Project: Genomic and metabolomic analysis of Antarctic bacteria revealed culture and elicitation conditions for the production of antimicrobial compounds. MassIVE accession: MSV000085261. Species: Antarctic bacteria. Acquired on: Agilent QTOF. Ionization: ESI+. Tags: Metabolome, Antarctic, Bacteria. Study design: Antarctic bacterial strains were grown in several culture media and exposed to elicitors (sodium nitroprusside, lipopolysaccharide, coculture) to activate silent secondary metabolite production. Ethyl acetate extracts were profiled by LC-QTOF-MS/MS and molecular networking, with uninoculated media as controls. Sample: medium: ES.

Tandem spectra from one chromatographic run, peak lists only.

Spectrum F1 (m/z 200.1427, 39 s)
53.005 449
55.933 167
66.962 999
72.935 962

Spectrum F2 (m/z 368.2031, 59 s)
55.054 573
56.050 999
67.056 697
70.067 646
94.062 908
105.068 518
105.078 475
110.057 590
112.072 745
115.051 656
119.086 915
120.041 615
121.089 576
129.068 480
131.085 662
137.098 576
138.085 715
144.076 781
145.061 833
147.073 510
149.087 512
150.088 500
152.068 623
161.093 885
176.099 519
178.120 620
189.091 628
190.112 558

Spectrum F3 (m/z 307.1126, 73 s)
56.955 667
60.978 591
68.989 680
72.931 670
77.026 480
78.986 110
80.041 493
90.023 619
105.010 240
115.037 999
117.043 274
120.954 348
121.903 235
132.064 530
141.848 617
142.042 513
144.999 191
146.037 598
146.983 305
163.021 210

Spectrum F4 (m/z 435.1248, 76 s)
55.047 613
60.037 326
68.040 217
81.021 289
83.038 154
83.079 410
95.034 205
95.064 143
105.056 248
117.015 714
119.060 339
131.034 335
132.071 221
133.045 551
136.061 266
147.980 208
158.041 140
159.060 502
160.090 244
162.035 417
163.075 293
165.058 331
188.082 999
190.056 398
196.059 185
207.005 257
246.109 321
280.111 538

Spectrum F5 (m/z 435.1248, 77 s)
55.052 524
56.957 614
61.022 624
69.023 445
69.060 435
77.030 443
88.011 664
91.044 999
93.057 541
96.071 874
98.961 601
130.048 673
135.072 697
143.067 576
144.065 671
161.011 461
162.081 611
168.066 444
171.057 981
172.018 639
172.092 517
174.064 483
174.109 527
184.086 484
185.057 553
204.069 514
206.091 489
246.031 535

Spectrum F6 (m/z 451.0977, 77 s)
56.960 499
57.027 239
70.950 220
70.969 410
71.053 196
81.025 240
95.058 61
100.098 494
112.976 422
113.907 530
131.060 472
143.070 306
145.991 588
158.055 319
158.077 482
162.082 590
174.042 433
182.073 999
186.092 276
188.076 277
189.827 48
196.056 416
226.039 239
237.103 215

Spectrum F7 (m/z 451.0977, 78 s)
55.045 999
56.962 420
70.973 267
71.053 308
84.069 376
86.987 259
88.009 181
91.039 288
94.049 120
94.999 206
103.045 160
106.047 249
111.033 124
116.042 193
131.054 291
139.004 146
140.901 174
152.934 189
156.058 108
162.002 145
164.054 136
169.086 282
174.070 96
196.925 106
234.055 422
238.062 111
345.181 419
348.154 257

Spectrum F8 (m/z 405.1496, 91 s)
55.013 194
57.025 370
57.064 225
67.049 206
69.026 259
71.045 150
79.045 370
81.060 248
82.056 212
88.901 165
91.042 999
102.980 159
104.050 169
105.059 661
117.055 240
120.036 177
121.054 209
142.060 162
144.077 212
148.063 171
158.081 213
160.088 180
161.081 148
165.057 337
174.075 166
190.043 152
200.017 176
203.043 176

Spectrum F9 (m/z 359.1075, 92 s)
65.030 606
67.049 401
71.042 420
77.026 186
79.044 209
86.995 290
90.032 657
91.050 516
106.054 618
117.043 444
123.966 340
128.033 999
129.054 406
130.048 678
132.070 241
140.035 469
142.047 204
153.046 634
156.875 730
163.014 321
165.060 480
166.051 187
170.081 176
184.978 541
186.022 488
188.008 234
207.022 379
283.102 295

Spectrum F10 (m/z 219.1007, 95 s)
51.020 627
55.056 203
65.038 999
66.040 113
72.935 41
77.037 917
78.041 88
79.053 63
91.055 280
101.034 90
103.053 166
115.053 429
116.057 235

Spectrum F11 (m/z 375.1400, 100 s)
65.038 504
77.038 999
79.053 455
85.061 341
105.066 81
115.048 522
119.083 473
131.049 674
146.982 785
147.007 329
154.079 245
157.098 713
171.077 232
192.091 909
221.083 378
248.973 997
254.091 470

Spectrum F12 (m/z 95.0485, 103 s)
51.938 582
52.937 999
55.936 591
56.939 999
56.960 49
77.040 515
